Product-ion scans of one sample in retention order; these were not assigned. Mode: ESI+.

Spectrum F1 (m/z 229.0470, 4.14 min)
dominant [> 40 %]: m/z 229.0487
minor [≤ 10 %]: m/z 134.9569, 153.0284, 186.9551, 189.8935, 197.1076, 208.0666

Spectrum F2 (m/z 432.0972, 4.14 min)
dominant [> 40 %]: m/z 207.0648, 229.0473
intermediate [10–40 %]: m/z 247.0581, 253.0545, 338.0731
minor [≤ 10 %]: m/z 163.0383, 178.0628, 208.0722, 223.9917, 226.0430, 230.0535, 235.0559, 244.0490, 254.0552, 338.0385, 339.0771, 347.0793

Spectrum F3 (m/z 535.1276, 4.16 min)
dominant [> 40 %]: m/z 244.0495, 253.0556, 338.0719
intermediate [10–40 %]: m/z 339.0742, 432.0962
minor [≤ 10 %]: m/z 141.0257, 178.0686, 179.0698, 188.2114, 203.0439, 206.0566, 207.0650, 208.0450, 214.0549, 215.0434, 219.0291, 222.7594, 223.0430, 226.0394, 233.0364, 233.9069, 235.0456, 236.0481, 244.2747, 244.7494, 249.9867, 255.0537, 288.1526, 305.1460, 328.0823, 329.0690, 330.9726, 332.0765, 347.0762, 349.0694, 433.1017

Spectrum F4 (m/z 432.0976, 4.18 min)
dominant [> 40 %]: m/z 207.0654, 229.0472
intermediate [10–40 %]: m/z 247.0592, 253.0528, 338.0729
minor [≤ 10 %]: m/z 121.0611, 151.0758, 178.0634, 192.0450, 206.0565, 207.0248, 208.0721, 210.0373, 213.7536, 221.0140, 230.0455, 244.0512, 254.0592, 255.0473, 256.0540, 338.3244, 339.0804

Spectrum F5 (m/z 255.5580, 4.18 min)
dominant [> 40 %]: m/z 244.0482, 253.0529
intermediate [10–40 %]: m/z 84.9613, 178.0616, 196.0301, 206.0566, 210.0347, 223.0409, 235.2474, 242.7483, 245.0764, 249.0080, 252.0323
minor [≤ 10 %]: m/z 116.9799, 121.1010, 131.0826, 132.0108, 163.0377, 171.1151, 219.1168, 239.0235, 244.2739, 252.9108, 254.0568

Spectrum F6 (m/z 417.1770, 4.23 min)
dominant [> 40 %]: m/z 417.1829
intermediate [10–40 %]: m/z 163.0073, 202.0596, 215.0637, 234.1049, 242.0859, 331.1020, 388.1450, 395.1765, 408.1579
minor [≤ 10 %]: m/z 99.0416, 136.0752, 190.0480, 204.1086, 221.0761, 264.0702, 270.0579, 277.0464, 305.0071, 307.1298, 321.1059, 333.0942, 341.1599, 347.2097, 366.1421, 381.6716, 386.1531, 393.1280, 415.2282, 415.3043

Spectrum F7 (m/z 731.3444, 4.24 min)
dominant [> 40 %]: m/z 731.3403
intermediate [10–40 %]: m/z 265.0860, 402.2537, 569.2938
minor [≤ 10 %]: m/z 141.9619, 149.0605, 157.1035, 168.9858, 169.0450, 185.0449, 254.1584, 284.9919, 291.0556, 293.1342, 325.1179, 356.0183, 374.6653, 416.9478, 417.1866, 418.1912, 447.0435, 449.9372, 494.9214, 503.2438, 505.1057, 585.6216, 589.9160, 619.2708, 633.2450, 645.9536, 652.5673, 660.7158, 661.9005, 700.2474, 728.8293, 729.3021

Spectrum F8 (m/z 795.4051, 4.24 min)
dominant [> 40 %]: m/z 795.4088
intermediate [10–40 %]: m/z 136.0749, 265.1228, 696.3238, 767.3984, 777.3867, 778.3917, 779.3736
minor [≤ 10 %]: m/z 120.0897, 172.0738, 192.0931, 208.0882, 229.1536, 249.0793, 284.9616, 287.2162, 307.1440, 319.1417, 320.1496, 332.1247, 349.2398, 367.1769, 368.1954, 391.1626, 396.1509, 397.2103, 433.2453, 486.2655, 494.2522, 540.2877, 565.2438, 614.3224, 664.3117, 678.3287, 750.3852, 760.3842

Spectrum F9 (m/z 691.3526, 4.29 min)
dominant [> 40 %]: m/z 269.1707
intermediate [10–40 %]: m/z 83.0098, 231.0715, 270.1765, 339.1576, 349.2357, 413.2151, 674.3436
minor [≤ 10 %]: m/z 81.0320, 93.0693, 143.0370, 145.0549, 145.1003, 173.0398, 173.1294, 195.1391, 197.1272, 212.0803, 217.0478, 255.1630, 259.2074, 267.0657, 269.2036, 275.1979, 277.1828, 294.0125, 367.2646, 369.0515, 403.0947, 408.0168, 429.2692, 511.2891, 517.1179, 561.1679, 673.3185, 688.1691

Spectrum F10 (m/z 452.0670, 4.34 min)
dominant [> 40 %]: m/z 217.0495, 239.0308
intermediate [10–40 %]: m/z 202.0262, 218.0538, 237.1477, 257.0401, 263.0400, 353.0492
minor [≤ 10 %]: m/z 174.0280, 188.0451, 203.0302, 216.0414, 238.9808, 239.2261, 240.0360, 254.0354, 256.0219, 256.9934, 263.0748, 271.1241, 354.0543, 362.0593

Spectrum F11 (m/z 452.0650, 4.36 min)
dominant [> 40 %]: m/z 217.0486, 239.0310
intermediate [10–40 %]: m/z 202.0261, 257.0395
minor [≤ 10 %]: m/z 173.0589, 174.0276, 188.0417, 216.0440, 218.0494, 233.9614, 235.0892, 236.1272, 237.1398, 239.0896, 239.1640, 240.0324, 246.0622, 259.7497, 263.0375, 267.0179, 271.1235, 272.1267, 285.0240, 347.0498, 350.2630, 353.0486, 354.0517, 362.0583, 419.1866

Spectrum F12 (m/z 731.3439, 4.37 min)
dominant [> 40 %]: m/z 131.0012, 131.0471, 147.0338, 175.0392, 178.0616, 207.0666, 217.0452, 255.1570, 258.1993, 263.1200, 278.1621, 325.1288, 326.8894, 348.1070, 350.2529, 374.1591, 377.1833, 407.1981, 413.0110, 457.2165, 464.1504, 467.2795, 480.8408, 493.2626, 520.7379, 534.9048, 544.9440, 569.2955, 582.1220, 706.8331, 724.8006
intermediate [10–40 %]: m/z 381.7980, 384.0898, 458.2122, 613.9344, 652.6835

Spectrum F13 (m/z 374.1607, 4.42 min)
dominant [> 40 %]: m/z 325.1231, 374.1596
intermediate [10–40 %]: m/z 101.0593, 131.0099, 147.0459, 148.0427, 156.0347, 176.0180, 177.0489, 201.0067, 206.0616, 227.0674, 231.1468, 239.0862, 244.0974, 247.0480, 257.1298, 287.1089, 288.1237, 290.0200, 293.0565, 293.1344, 305.1068, 311.1199, 318.1071, 326.1209, 327.1223, 333.1237, 350.1795
minor [≤ 10 %]: m/z 197.0662, 221.0402, 229.0400, 237.0670, 264.1247, 313.0804, 334.1117

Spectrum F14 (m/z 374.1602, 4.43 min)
dominant [> 40 %]: m/z 244.0980, 325.1235, 374.1612
intermediate [10–40 %]: m/z 81.0658, 97.0267, 131.0020, 142.0920, 147.0437, 150.0588, 172.0908, 183.1171, 187.0687, 194.0572, 199.0584, 209.0863, 218.0735, 222.0443, 229.0366, 229.1220, 235.1222, 237.0639, 252.0913, 262.9995, 272.1158, 277.9307, 284.1266, 287.1164, 289.0858, 292.1234, 293.1340, 302.0771, 309.0286, 326.1113, 333.0271, 345.0384, 365.1502

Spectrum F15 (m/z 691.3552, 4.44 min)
dominant [> 40 %]: m/z 269.1729
intermediate [10–40 %]: m/z 159.1189, 217.0680, 239.1770, 249.1495, 256.9079, 293.1348, 316.9781, 326.2284, 349.2439, 413.2191, 434.0217, 462.9917, 494.5114, 541.5370, 575.2439, 582.1195, 611.8572
minor [≤ 10 %]: m/z 131.0863, 261.1053, 269.1360, 270.1864, 290.1259, 321.0589, 333.2111, 339.8446, 349.2731, 376.0769, 386.9807, 431.2275, 437.0084, 448.9916, 533.7206, 639.2700, 653.1523, 669.7816

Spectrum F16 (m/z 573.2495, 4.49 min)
dominant [> 40 %]: m/z 573.2474
intermediate [10–40 %]: m/z 501.2234
minor [≤ 10 %]: m/z 81.0634, 173.0872, 213.1146, 222.0754, 227.0517, 251.0525, 271.0263, 273.1504, 282.0382, 321.1985, 337.8246, 446.1625, 455.0363, 474.2428, 481.0079, 511.0726, 526.1602, 526.7274, 529.2689, 543.8496, 564.3647, 570.2193, 570.2885

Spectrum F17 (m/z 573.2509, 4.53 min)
dominant [> 40 %]: m/z 573.2507
intermediate [10–40 %]: m/z 343.1358
minor [≤ 10 %]: m/z 99.9879, 105.0672, 228.1278, 230.0323, 234.9876, 236.9956, 247.2003, 265.0232, 268.1287, 293.0480, 307.9186, 335.2154, 361.4252, 367.9846, 370.1750, 373.1341, 380.9963, 382.2465, 393.1874, 395.0034, 433.1914, 448.6666, 458.7166, 472.2222, 474.2308, 476.7748, 479.0710, 483.0771, 501.1957, 528.0087, 532.2711, 568.9595

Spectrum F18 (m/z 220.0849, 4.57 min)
dominant [> 40 %]: m/z 220.0860
intermediate [10–40 %]: m/z 109.0638, 170.0859, 199.0593, 213.0768
minor [≤ 10 %]: m/z 81.0666, 120.0878, 123.0451, 141.0919, 142.0987, 152.0453, 154.9302, 155.0381, 155.0697, 170.0567, 174.0749, 177.0157, 177.0636, 183.0465, 188.0661, 188.0979, 195.0352, 197.0636, 199.0334, 202.1135, 204.0841, 205.0961, 209.0303

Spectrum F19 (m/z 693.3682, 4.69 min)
dominant [> 40 %]: m/z 607.3618, 649.3758, 650.3868, 693.3655
intermediate [10–40 %]: m/z 239.1574, 255.8978, 309.0748, 323.1783, 415.3983, 445.3112, 473.3094, 474.3110, 589.2432, 589.3372, 608.3732, 630.2626
minor [≤ 10 %]: m/z 85.0244, 140.0681, 215.1739, 219.0944, 222.9826, 273.0723, 383.1009, 385.2585, 386.1190, 460.2065, 473.7648, 484.9696, 487.3240, 591.3634, 607.2414, 608.6879, 614.7761, 636.1652, 664.1874, 690.3470

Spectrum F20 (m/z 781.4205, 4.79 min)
dominant [> 40 %]: m/z 695.4247, 737.4235, 781.4147
intermediate [10–40 %]: m/z 159.0263, 515.3538, 533.3634, 677.3967, 738.4365, 777.5026, 778.4653
minor [≤ 10 %]: m/z 117.1041, 129.0604, 161.0573, 172.0511, 200.9519, 263.0856, 273.2340, 366.1004, 371.0087, 455.9977, 474.3116, 495.3807, 534.3768, 553.7140, 561.3582, 568.4416, 601.8500, 637.1916, 642.1439, 683.2896, 693.9897, 737.5060, 777.3340, 777.4016, 777.4514, 778.4335

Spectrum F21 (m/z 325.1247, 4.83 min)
dominant [> 40 %]: m/z 325.1266
intermediate [10–40 %]: m/z 97.9918, 199.0900, 223.0974
minor [≤ 10 %]: m/z 185.9785, 218.9974, 227.0621, 251.0941, 258.9612, 323.1436

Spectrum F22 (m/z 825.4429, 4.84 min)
dominant [> 40 %]: m/z 825.4483
intermediate [10–40 %]: m/z 739.4562, 781.4634
minor [≤ 10 %]: m/z 84.0377, 146.0374, 147.0437, 157.0422, 177.0621, 177.1129, 201.1648, 221.1488, 269.1862, 299.2597, 309.0839, 359.1759, 391.1836, 403.2048, 538.3978, 539.4088, 556.4210, 557.4194, 559.3588, 576.3785, 585.2061, 589.1765, 673.7758, 698.2592, 721.4361, 722.4324, 732.7219, 740.4428, 743.4510, 781.4060, 782.4622, 821.4647, 821.5021

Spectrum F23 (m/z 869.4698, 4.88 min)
dominant [> 40 %]: m/z 869.4730
intermediate [10–40 %]: m/z 222.0257, 242.9747, 348.9514, 423.1824, 425.2033, 512.1028, 516.1515, 520.0783, 532.0523, 557.4138, 732.3176, 783.3773, 783.4784, 825.4807, 825.5576, 826.4557
minor [≤ 10 %]: m/z 86.0937, 288.9604, 402.0259, 428.1335, 432.1284, 509.1732, 547.1615, 556.3986, 582.4313, 603.4042, 622.4232, 643.1754, 689.4539, 715.3524, 721.2934, 744.7172, 820.3965, 825.4422, 828.4889

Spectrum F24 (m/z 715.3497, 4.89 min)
dominant [> 40 %]: m/z 715.3477
intermediate [10–40 %]: m/z 351.2532
minor [≤ 10 %]: m/z 119.0832, 128.0405, 157.0783, 181.0786, 199.1316, 201.0369, 210.0934, 227.0852, 236.1889, 260.0814, 297.1835, 333.1931, 343.1862, 345.1213, 352.2600, 353.2625, 365.0967, 367.1424, 372.0684, 379.0544, 421.1358, 441.1778, 455.3427, 507.1699, 534.2285, 553.2739, 588.1782, 617.1488, 617.2469, 621.2339, 671.1871, 703.3190, 712.3472, 713.3301

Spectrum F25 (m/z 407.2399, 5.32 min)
dominant [> 40 %]: m/z 407.2430
minor [≤ 10 %]: m/z 175.1134, 193.1224, 194.9836, 263.0033, 276.1088, 345.1387, 405.0010, 405.2341

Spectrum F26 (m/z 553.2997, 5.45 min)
dominant [> 40 %]: m/z 553.2981
intermediate [10–40 %]: m/z 415.1991, 551.2839
minor [≤ 10 %]: m/z 185.0435, 201.0172, 251.2014, 259.0722, 260.2051, 275.0803, 317.1322, 331.0918, 345.1195, 345.8802, 353.0731, 357.9844, 395.1807, 424.4902, 426.7051, 480.7226, 497.7296, 524.8314, 527.0106, 531.2454, 535.3107, 541.5145

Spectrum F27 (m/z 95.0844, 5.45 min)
dominant [> 40 %]: m/z 95.0847
intermediate [10–40 %]: m/z 93.0695

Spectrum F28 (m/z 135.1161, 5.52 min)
dominant [> 40 %]: m/z 93.0687, 107.0838, 135.1145

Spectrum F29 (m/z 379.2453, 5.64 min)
dominant [> 40 %]: m/z 379.2434
intermediate [10–40 %]: m/z 210.9797, 234.1282, 337.1479
minor [≤ 10 %]: m/z 161.0258, 230.0135, 235.8877, 248.0446, 258.1075, 261.0993, 322.0797, 360.2289

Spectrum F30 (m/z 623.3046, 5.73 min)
dominant [> 40 %]: m/z 323.1450
intermediate [10–40 %]: m/z 324.1530
minor [≤ 10 %]: m/z 177.0497, 214.9568, 219.0534, 247.9906, 253.0536, 270.0051, 274.1132, 278.1451, 289.9479, 308.9256, 315.0137, 318.0070, 325.1454, 340.2216, 356.1244, 413.9735, 427.1635, 428.4025, 429.1442, 431.9934, 433.2096, 442.8829, 455.9785, 465.1722, 513.1309, 536.1407, 539.9871, 585.2485, 591.9089, 599.6172, 606.4401, 621.1876

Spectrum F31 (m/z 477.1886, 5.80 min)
dominant [> 40 %]: m/z 477.1823
intermediate [10–40 %]: m/z 219.0712, 229.9861, 358.0672, 394.0832
minor [≤ 10 %]: m/z 245.1300, 275.2066, 295.0103, 304.1352, 325.1542, 325.1879, 349.2411, 384.1239, 457.2223

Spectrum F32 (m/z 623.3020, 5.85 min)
dominant [> 40 %]: m/z 323.1462
intermediate [10–40 %]: m/z 324.1499, 621.4310
minor [≤ 10 %]: m/z 147.0478, 226.1288, 226.9343, 272.1396, 293.1474, 319.8181, 321.9376, 325.1726, 331.0082, 392.0709, 469.9493, 485.1899, 502.0849, 524.5602, 540.0003

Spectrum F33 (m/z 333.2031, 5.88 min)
dominant [> 40 %]: m/z 333.2020
intermediate [10–40 %]: m/z 291.2039
minor [≤ 10 %]: m/z 146.9892, 149.0629, 161.0923, 169.0224, 194.0541, 278.0128, 284.1765, 285.1071, 306.9280, 317.0276, 323.0296, 323.1570, 331.1343

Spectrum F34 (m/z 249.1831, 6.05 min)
dominant [> 40 %]: m/z 249.1861
intermediate [10–40 %]: m/z 107.0834, 147.0356, 155.1049, 158.0284, 158.9902, 179.0583, 217.2351, 220.0271, 229.0926, 233.0773, 241.0154, 242.9560, 243.0494
minor [≤ 10 %]: m/z 123.0407, 133.0576, 153.9810, 155.9722, 172.9330, 185.0212, 188.0995, 189.0440, 195.9939, 201.0059, 203.8790, 204.0368, 217.0320, 220.9075, 225.0139, 225.1217, 225.9846, 227.0862, 227.9335, 228.9026, 238.9855, 246.9950

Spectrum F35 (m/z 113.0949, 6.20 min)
dominant [> 40 %]: m/z 113.0949
intermediate [10–40 %]: m/z 88.9983, 95.0852, 98.0060
minor [≤ 10 %]: m/z 96.0864

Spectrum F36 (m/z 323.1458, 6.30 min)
dominant [> 40 %]: m/z 323.1457
minor [≤ 10 %]: m/z 119.0856, 228.0440, 307.1602, 321.1935, 321.2540

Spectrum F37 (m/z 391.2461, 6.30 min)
dominant [> 40 %]: m/z 391.2440
intermediate [10–40 %]: m/z 389.2292
minor [≤ 10 %]: m/z 80.9466, 130.8727, 163.1080, 205.0092, 276.0738, 284.1553, 291.2313, 301.9493, 313.2011, 327.8461, 331.0824, 331.2872, 337.7173, 339.3958, 341.1374, 346.1183, 350.1534, 351.0397, 363.0154, 365.0514, 366.1509, 369.1639, 371.0430, 386.2265

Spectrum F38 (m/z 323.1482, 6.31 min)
dominant [> 40 %]: m/z 323.1505
intermediate [10–40 %]: m/z 84.9605, 265.1712
minor [≤ 10 %]: m/z 99.0811, 100.8962, 153.9729, 166.0751, 179.1390, 188.9683, 217.1193, 227.1159, 229.1387, 257.0065, 307.9883, 321.1975

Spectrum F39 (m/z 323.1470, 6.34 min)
dominant [> 40 %]: m/z 254.0191, 323.1483
intermediate [10–40 %]: m/z 238.9825
minor [≤ 10 %]: m/z 169.9866, 217.0466, 253.9740, 255.0117, 256.0251, 272.0230, 274.0442, 283.1253

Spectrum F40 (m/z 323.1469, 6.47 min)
dominant [> 40 %]: m/z 323.1447
intermediate [10–40 %]: m/z 321.0983, 321.2616
minor [≤ 10 %]: m/z 107.0850, 113.0571, 128.9785, 226.9542, 283.9431, 317.9713, 320.1083

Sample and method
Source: Citrus medica
MS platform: maXis 4G
Strain: Citron
Material: leaf
Extract: ethanol
Dataset: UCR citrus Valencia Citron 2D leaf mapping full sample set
